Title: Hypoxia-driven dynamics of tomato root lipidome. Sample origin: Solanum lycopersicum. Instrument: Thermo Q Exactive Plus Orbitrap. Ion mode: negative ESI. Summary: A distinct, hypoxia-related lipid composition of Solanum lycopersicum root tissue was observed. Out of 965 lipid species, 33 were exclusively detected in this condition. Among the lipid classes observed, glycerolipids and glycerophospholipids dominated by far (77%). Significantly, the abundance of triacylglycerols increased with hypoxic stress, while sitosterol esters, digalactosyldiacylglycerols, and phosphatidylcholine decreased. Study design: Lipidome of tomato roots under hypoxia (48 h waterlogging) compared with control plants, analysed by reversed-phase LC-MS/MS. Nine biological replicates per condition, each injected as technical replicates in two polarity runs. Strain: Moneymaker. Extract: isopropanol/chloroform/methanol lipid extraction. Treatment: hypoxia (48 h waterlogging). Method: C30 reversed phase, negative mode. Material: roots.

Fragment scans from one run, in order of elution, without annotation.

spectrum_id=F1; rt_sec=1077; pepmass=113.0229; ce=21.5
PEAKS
59.049|1
68.994|100

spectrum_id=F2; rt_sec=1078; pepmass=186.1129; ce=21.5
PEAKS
116.068|2
125.096|59
142.897|10
158.892|12
169.086|2
181.975|2
186.113|100

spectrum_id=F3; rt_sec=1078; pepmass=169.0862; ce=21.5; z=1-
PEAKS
60.057|3
71.049|12
73.935|3
97.065|4
123.080|4
125.059|6
125.096|100
169.086|40

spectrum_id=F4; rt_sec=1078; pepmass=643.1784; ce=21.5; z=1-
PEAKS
100.932|24
113.134|4
115.919|54
158.975|100
221.818|4
527.958|5

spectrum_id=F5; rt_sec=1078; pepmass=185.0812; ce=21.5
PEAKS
53.939|8
69.993|7
123.080|15
125.096|24
140.899|49
141.091|100
156.894|85
185.081|72

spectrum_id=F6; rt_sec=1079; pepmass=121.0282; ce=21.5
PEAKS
69.978|25
87.865|2
94.028|4
121.028|100

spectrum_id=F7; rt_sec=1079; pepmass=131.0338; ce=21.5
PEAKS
85.064|13
87.044|48
99.924|25
113.925|100
126.939|6
131.034|19

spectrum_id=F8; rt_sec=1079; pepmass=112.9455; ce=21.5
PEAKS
59.049|1
68.994|100

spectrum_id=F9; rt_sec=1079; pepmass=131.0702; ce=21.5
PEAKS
59.012|7
70.988|33
72.995|6
85.064|12
87.044|59
99.924|33
113.925|100
131.070|41

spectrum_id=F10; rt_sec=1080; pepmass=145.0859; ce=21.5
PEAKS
83.049|5
99.080|3
99.924|6
100.932|49
101.059|4
101.932|5
109.021|1
115.919|100
116.919|13
116.927|4
132.922|2
145.086|4

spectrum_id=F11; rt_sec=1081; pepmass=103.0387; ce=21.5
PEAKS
57.033|100
59.049|33
71.948|7
100.924|34
103.038|25

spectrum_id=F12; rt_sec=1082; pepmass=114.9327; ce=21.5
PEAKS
68.994|24
71.012|1
97.930|12
99.924|65
114.933|100

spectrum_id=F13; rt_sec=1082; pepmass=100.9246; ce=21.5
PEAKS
99.924|36
100.925|33
100.932|100
100.966|1

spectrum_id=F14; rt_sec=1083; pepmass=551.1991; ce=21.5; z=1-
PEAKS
59.048|4
68.994|7
71.003|22
101.010|3
103.047|3
112.984|100
141.044|4
331.009|3
457.082|3

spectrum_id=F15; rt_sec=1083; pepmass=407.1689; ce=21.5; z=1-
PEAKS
68.994|9
72.101|7
112.984|100
162.109|8
241.941|6

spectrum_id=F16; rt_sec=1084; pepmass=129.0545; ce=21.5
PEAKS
85.028|92
99.925|100
101.023|28
129.054|32

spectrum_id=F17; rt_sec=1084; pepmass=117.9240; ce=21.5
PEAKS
99.924|59
100.924|10
101.923|3
101.928|1
117.927|100

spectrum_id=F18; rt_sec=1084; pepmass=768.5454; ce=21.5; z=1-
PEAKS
88.976|2
100.932|19
115.919|41
158.974|100
271.145|2
277.218|8
311.296|3
768.555|6

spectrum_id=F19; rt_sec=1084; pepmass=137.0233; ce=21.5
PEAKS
50.065|9
69.990|100
93.033|65
137.023|52

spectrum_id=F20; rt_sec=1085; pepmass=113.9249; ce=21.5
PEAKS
59.049|2
68.994|46
69.998|44
70.028|1
70.879|4
70.973|1
97.930|11
113.925|100

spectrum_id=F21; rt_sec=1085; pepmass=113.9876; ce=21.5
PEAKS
59.049|2
61.976|2
68.994|100
69.998|88
74.075|2
97.930|27
113.988|18

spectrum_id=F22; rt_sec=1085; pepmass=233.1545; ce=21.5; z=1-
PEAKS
83.049|2
91.060|1
119.130|1
159.065|2
188.942|2
233.154|100

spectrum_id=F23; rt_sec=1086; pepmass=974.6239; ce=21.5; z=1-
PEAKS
99.925|1
100.932|14
115.919|40
116.927|1
158.975|100

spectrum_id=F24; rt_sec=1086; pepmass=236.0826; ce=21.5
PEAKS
69.879|74
74.877|8
87.924|9
91.930|17
103.919|21
133.977|11
135.993|11
145.930|9
174.008|40
176.024|87
178.040|100
236.083|35

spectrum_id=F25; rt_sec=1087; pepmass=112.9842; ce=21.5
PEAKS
59.049|2
68.994|100
71.020|1
112.984|10

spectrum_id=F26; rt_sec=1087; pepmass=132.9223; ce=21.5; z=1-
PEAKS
100.932|10
115.919|100
116.920|5
132.922|21

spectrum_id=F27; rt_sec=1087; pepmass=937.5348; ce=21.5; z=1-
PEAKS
99.062|1
483.202|1
519.554|1
541.210|16
572.193|1
578.635|1
612.223|2
613.230|1
863.545|1
891.530|9
893.539|1
937.534|100

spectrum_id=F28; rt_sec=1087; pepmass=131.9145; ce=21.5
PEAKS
99.924|7
100.932|6
115.919|100

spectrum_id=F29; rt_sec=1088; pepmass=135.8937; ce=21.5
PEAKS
61.595|3
61.630|3
70.253|9
70.257|17
89.538|3
91.930|3
135.894|100

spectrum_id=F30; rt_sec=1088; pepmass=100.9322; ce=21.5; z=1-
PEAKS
83.929|1
100.932|100
